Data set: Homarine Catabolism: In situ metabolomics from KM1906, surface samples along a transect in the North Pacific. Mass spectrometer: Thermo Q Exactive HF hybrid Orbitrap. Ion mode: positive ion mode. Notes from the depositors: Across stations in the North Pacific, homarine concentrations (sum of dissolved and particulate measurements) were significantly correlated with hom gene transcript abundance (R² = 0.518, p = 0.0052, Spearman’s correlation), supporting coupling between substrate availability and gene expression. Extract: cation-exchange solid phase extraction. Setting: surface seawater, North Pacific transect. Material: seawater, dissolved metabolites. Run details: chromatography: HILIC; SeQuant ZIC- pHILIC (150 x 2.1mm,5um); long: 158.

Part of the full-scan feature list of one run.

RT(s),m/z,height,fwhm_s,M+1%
102,147.102,5.0e4,8,-
102,309.227,4.6e4,11,-
102,249.170,4.1e4,6,-
102,254.175,4.0e4,7,-
102,151.097,3.7e4,17,-
102,140.011,3.2e4,8,-
102,221.154,3.0e4,15,-
102,299.233,2.9e4,7,-
102,182.027,2.5e4,11,-
103,97.065,8.4e4,23,-
103,178.123,6.4e4,12,-
103,125.096,6.4e4,34,-
103,183.138,6.1e4,16,-
103,237.091,5.1e4,6,-
103,179.143,4.7e4,7,-
103,185.115,4.6e4,4,-
103,227.164,4.5e4,21,-
103,206.140,4.5e4,9,-
103,181.157,3.6e4,6,-
103,252.102,3.6e4,11,-
103,232.133,3.5e4,5,-
103,135.081,3.3e4,34,-
103,213.113,3.3e4,13,-
103,157.086,3.2e4,6,-
103,81.070,3.1e4,6,-
103,316.212,2.8e4,13,-
103,177.091,2.7e4,6,-
104,186.149,5.9e4,24,-
104,296.243,5.6e4,10,-
104,233.079,5.1e4,7,-
104,268.212,4.9e4,8,-
104,244.155,4.3e4,11,-
104,362.170,4.2e4,8,-
104,219.048,4.2e4,11,-
104,262.202,2.6e4,7,-
104,222.134,2.2e4,7,-
105,91.042,7.0e4,17,-
105,145.122,6.9e4,7,-
105,177.112,5.9e4,14,-
105,127.112,5.4e4,14,-
105,227.329,5.0e4,14,-
105,235.081,3.9e4,9,-
105,216.123,3.9e4,15,-
105,187.097,3.8e4,8,-
105,227.128,3.6e4,13,-
105,129.091,3.4e4,11,-
105,119.063,2.6e4,8,-
105,123.117,8.6e4,24,-
105,145.134,7.6e4,9,-
105,230.140,7.5e4,88,-
105,249.160,6.4e4,7,-
105,188.107,6.3e4,12,-
105,137.096,5.9e4,16,-
105,288.217,4.8e4,16,-
105,247.111,4.1e4,8,-
105,207.138,3.8e4,14,-
105,236.186,3.4e4,6,-
105,157.170,3.2e4,60,-
107,218.139,7.0e4,13,-
107,131.107,6.8e4,15,-
107,237.170,6.6e4,12,-
107,254.223,5.8e4,10,-
107,260.186,5.0e4,8,-
107,133.101,4.3e4,22,-
107,248.164,4.0e4,15,-
107,181.086,3.8e4,9,-
107,150.027,3.5e4,15,-
107,119.086,5.2e4,27,-
107,72.045,4.7e4,17,-
107,243.243,4.2e4,13,-
107,221.075,3.3e4,6,-
107,91.051,2.3e4,9,-
108,130.123,8.0e4,9,-
108,237.196,7.9e4,13,-
108,62.983,7.2e4,22,-
108,150.091,6.7e4,9,-
108,354.312,5.7e4,4,-
108,86.097,5.1e4,9,-
108,197.117,4.9e4,11,-
108,105.070,4.9e4,16,-
108,288.290,3.6e4,68,-
108,105.045,3.5e4,5,-
108,324.217,2.7e4,9,-
109,149.096,7.9e4,26,-
109,141.091,7.9e4,14,-
109,381.348,7.3e4,6,-
109,210.149,6.7e4,16,-
109,476.306,6.2e4,10,-
109,290.269,5.9e4,37,-
109,60.064,5.7e4,14,-
109,242.223,5.4e4,8,-
109,300.170,5.1e4,7,-
109,170.154,5.1e4,17,-
109,164.107,4.8e4,13,-
109,160.133,4.4e4,16,-
109,318.239,4.4e4,8,-
109,214.144,4.4e4,41,-
109,127.076,4.2e4,29,-
109,117.111,4.1e4,14,-
109,99.045,3.6e4,18,-
109,318.028,3.4e4,20,-
109,177.127,3.0e4,9,-
109,135.117,2.9e4,17,-
110,135.097,7.4e4,8,-
110,154.123,6.6e4,21,-
110,179.091,5.6e4,6,-
110,268.180,5.5e4,10,-
110,258.170,4.6e4,17,-
110,232.154,4.4e4,18,-
110,286.156,4.1e4,16,-
110,99.081,3.4e4,7,-
110,107.967,3.2e4,18,-
110,183.149,2.8e4,88,-
111,226.144,6.3e4,36,-
111,176.107,6.1e4,10,-
111,165.102,5.1e4,8,-
111,183.522,4.9e4,10,-
111,184.821,4.8e4,10,-
111,166.123,4.6e4,16,-
111,158.081,3.3e4,4,-
111,202.180,2.5e4,11,-
112,139.112,6.9e4,18,-
112,129.102,5.1e4,8,-
112,284.175,4.6e4,16,-
112,81.071,3.6e4,30,-
112,286.213,3.4e4,17,-
112,195.092,3.4e4,13,-
113,228.196,7.3e4,89,-
113,121.101,7.2e4,28,-
113,139.075,6.7e4,11,-
113,229.191,5.8e4,7,-
113,172.076,4.7e4,6,-
113,133.084,4.6e4,7,-
113,122.060,4.5e4,12,-
113,223.154,4.1e4,15,-
113,144.928,3.9e4,17,-
113,285.181,3.9e4,13,-
113,396.917,3.4e4,13,-
113,208.170,3.3e4,7,-
113,207.149,3.1e4,9,-
113,198.128,3.0e4,11,-
113,216.095,2.6e4,4,-
113,286.202,1.9e4,7,-
114,298.157,6.9e4,9,-
114,302.185,5.7e4,16,-
114,105.070,4.2e4,16,-
114,174.149,2.5e4,9,-
115,346.175,7.4e4,12,-
115,243.055,3.5e4,13,-
115,301.179,3.2e4,7,-
115,208.133,2.9e4,12,-
115,159.102,2.8e4,4,-
115,252.102,2.6e4,4,-
115,339.088,2.3e4,8,-
116,158.137,8.6e4,10,-
116,268.155,2.5e4,14,-
116,199.049,2.3e4,6,-
116,126.128,2.2e4,12,-
117,125.036,8.6e4,7,-
118,168.102,8.5e4,9,-
118,125.060,7.6e4,7,-
118,121.029,7.0e4,7,-
118,229.155,6.8e4,6,-
118,315.149,5.2e4,7,-
118,299.162,3.2e4,8,-
118,105.045,3.0e4,6,-
118,209.139,2.7e4,5,-
118,250.052,2.6e4,8,-
118,196.133,2.6e4,14,-
118,197.117,2.4e4,17,-
118,192.160,2.3e4,5,-
118,285.147,2.3e4,9,-
118,196.155,6.7e4,5,-
118,91.030,6.6e4,139,-
118,161.096,5.8e4,465,-
118,152.107,5.4e4,17,-
118,167.118,3.1e4,9,-
118,150.085,2.9e4,8,-
118,265.155,2.7e4,6,-
118,103.076,2.4e4,5,-
118,108.045,2.3e4,17,-
118,353.937,1.9e4,16,-
118,113.071,1.5e4,7,-
119,121.086,6.0e4,5,-
119,107.061,4.7e4,11,-
119,106.066,3.7e4,32,-
119,144.081,3.2e4,16,-
119,199.144,3.0e4,20,-
119,111.067,2.8e4,10,-
119,260.186,2.5e4,11,-
119,198.055,2.5e4,9,-
119,202.086,2.2e4,14,-
119,168.066,2.1e4,5,-
119,68.050,2.0e4,7,-
120,289.249,5.6e4,8,-
120,85.065,4.0e4,11,-
120,84.058,2.9e4,23,-
120,130.065,2.8e4,15,-
120,335.978,2.1e4,10,-
120,475.298,2.1e4,13,-
121,220.155,4.4e4,9,-
121,96.056,4.1e4,17,-
121,112.051,2.2e4,11,-
123,438.380,2.7e4,12,-
123,198.128,2.3e4,10,-
123,211.087,2.2e4,6,-
123,196.076,2.1e4,5,-
123,360.181,2.1e4,20,-
123,150.027,2.0e4,11,-
124,141.114,7.7e4,16,-
124,369.135,6.2e4,26,-
124,250.086,4.4e4,8,-
124,195.081,3.7e4,4,-
124,147.081,3.0e4,13,-
124,138.085,2.5e4,7,-
124,172.039,2.1e4,5,-
124,160.097,1.9e4,9,-
124,209.154,1.7e4,9,-
125,189.114,5.4e4,18,-
125,153.102,4.4e4,20,-
125,157.085,3.9e4,10,-
125,226.053,3.3e4,21,-
125,84.081,2.8e4,17,-
125,536.166,2.8e4,17,-
125,359.209,2.4e4,9,-
125,155.070,2.1e4,15,-
125,180.066,2.0e4,6,-
126,343.296,5.5e4,33,-
126,466.982,4.4e4,8,-
126,185.129,4.2e4,19,-
126,127.039,4.0e4,6,-
126,88.096,2.6e4,13,-
126,199.133,2.3e4,10,-
126,355.369,2.2e4,14,-
126,243.207,2.1e4,10,-
127,182.139,5.0e4,6,-
127,193.002,2.4e4,17,-
127,680.481,2.1e4,9,-
128,151.112,7.6e4,10,-
128,274.213,6.9e4,8,-
128,115.089,6.0e4,7,-
128,435.090,5.6e4,4,-
128,183.113,5.0e4,16,-
128,264.115,4.5e4,4,-
128,218.048,4.0e4,4,-
128,141.102,4.0e4,17,-
128,452.116,3.9e4,4,-
128,256.202,3.9e4,5,-
128,445.001,3.7e4,6,-
129,240.181,5.6e4,7,-
129,235.075,3.6e4,5,-
129,440.045,3.3e4,5,-
129,129.091,2.5e4,8,-
129,68.050,2.0e4,7,-
129,239.984,1.8e4,4,-
129,134.060,8.5e4,6,-
129,113.079,4.7e4,5,-
129,275.233,3.7e4,6,-
129,177.112,3.0e4,6,-
129,237.987,2.8e4,7,-
129,145.076,2.6e4,12,-
129,169.134,2.4e4,20,-
129,318.228,2.2e4,4,-
130,286.012,8.0e4,9,-
130,513.134,7.2e4,7,-
130,490.058,7.0e4,8,-
130,136.100,4.9e4,6,-
130,184.097,4.8e4,13,-
130,160.076,3.3e4,12,-
130,245.223,2.5e4,5,-
130,428.276,1.7e4,5,-
131,181.026,6.8e4,5,-
131,174.149,5.2e4,6,-
131,112.112,4.2e4,10,-
131,273.254,1.5e4,12,-
132,267.961,8.0e4,5,-
132,131.061,3.8e4,7,-
133,269.959,8.7e4,4,25
133,154.050,8.5e4,7,-
133,171.102,6.4e4,8,-
133,362.254,6.2e4,6,-
133,234.170,4.2e4,6,-
133,161.071,3.4e4,6,-
133,106.053,3.0e4,33,-
133,262.144,2.5e4,25,-
134,139.087,8.5e4,8,-
134,183.102,6.9e4,10,-
134,198.055,6.7e4,6,-
134,116.017,6.4e4,5,-
134,150.085,6.2e4,7,-
134,116.071,6.0e4,12,-
134,141.091,5.9e4,6,-
134,225.135,5.5e4,4,-
134,137.096,5.5e4,7,-
134,206.081,5.4e4,5,-
134,137.071,5.2e4,8,-
134,172.076,5.1e4,8,-
134,195.113,4.5e4,14,-
134,210.107,4.5e4,4,-
134,216.123,4.4e4,7,-
134,93.070,4.2e4,42,-
134,165.091,3.6e4,8,-
134,173.117,3.5e4,7,-
134,201.112,3.3e4,10,-
134,124.112,3.2e4,14,-
134,155.082,3.0e4,9,-
134,215.139,2.9e4,24,-
134,243.134,2.8e4,15,-
134,119.086,2.5e4,17,-
134,193.095,2.4e4,28,-
134,147.081,2.3e4,66,-
134,165.139,1.8e4,8,-
135,261.218,8.2e4,4,-
135,200.128,8.0e4,9,-
135,188.128,7.8e4,9,-
135,197.129,7.4e4,6,-
135,204.123,6.4e4,5,-
135,230.970,6.3e4,6,-
135,198.113,6.1e4,27,-
135,256.166,6.1e4,5,-
135,133.086,6.1e4,5,-
135,142.086,5.9e4,25,-
135,182.118,5.9e4,6,-
135,127.087,5.5e4,6,-
135,211.108,5.5e4,10,-
135,264.181,5.4e4,5,-
135,245.150,5.3e4,6,-
135,222.113,5.3e4,5,-
135,212.128,5.3e4,6,-
135,254.046,5.1e4,6,-
135,229.118,5.1e4,5,-
135,271.997,5.1e4,7,-
135,169.097,5.1e4,6,-
135,290.197,5.0e4,5,-
135,266.081,5.0e4,6,-
135,213.124,4.9e4,7,-
135,123.056,4.7e4,8,-
135,237.124,4.6e4,6,-
135,242.045,4.5e4,4,-
135,209.129,4.4e4,6,-
135,181.097,4.4e4,16,-
135,213.066,4.2e4,5,-
135,312.229,4.0e4,14,-
135,208.097,4.0e4,5,-
135,244.155,3.8e4,28,-
135,178.087,3.7e4,10,-
135,196.097,3.7e4,6,-
135,195.088,3.6e4,14,-
135,218.139,3.6e4,12,-
135,210.113,3.5e4,8,-
135,167.082,3.5e4,8,-
135,83.050,3.5e4,6,-
135,179.082,3.5e4,4,-
135,182.081,3.3e4,6,-
135,192.102,3.2e4,7,-
135,140.071,3.1e4,15,-
135,242.139,3.1e4,5,-
135,304.176,3.0e4,19,-
135,160.097,2.9e4,23,-
135,267.133,2.6e4,5,-
135,256.155,2.6e4,6,-
135,201.124,2.6e4,9,-
135,202.108,2.5e4,13,-
135,173.071,2.4e4,15,-
135,170.081,2.4e4,19,-
135,207.113,2.3e4,6,-
135,199.108,2.1e4,10,-
135,167.118,1.8e4,6,-
135,213.113,1.8e4,10,-
136,230.248,7.6e4,12,-
136,315.301,7.1e4,10,-
136,82.066,7.1e4,13,-
136,172.097,6.7e4,8,-
136,202.144,5.9e4,6,-
136,197.071,5.0e4,14,-
136,187.050,4.3e4,9,-
136,421.093,4.3e4,5,-
136,315.158,4.0e4,6,-
136,158.081,4.0e4,8,-
136,228.123,3.7e4,12,-
136,128.071,3.3e4,27,-
136,166.050,2.7e4,42,-
136,255.075,2.7e4,61,-
136,112.087,2.5e4,44,-
136,225.123,2.4e4,33,-
137,173.129,5.6e4,9,-
137,125.082,3.1e4,9,-
137,157.170,2.9e4,26,-
137,276.157,2.8e4,5,-
137,286.012,2.3e4,8,-
137,138.085,2.0e4,12,-
138,141.114,8.5e4,17,-
138,139.018,5.6e4,29,-
138,189.066,5.3e4,8,-
138,191.111,4.1e4,16,-
138,199.049,2.3e4,66,-
139,208.181,2.4e4,40,-
139,241.105,2.0e4,7,-
139,164.067,1.7e4,20,-
139,213.093,1.6e4,11,-
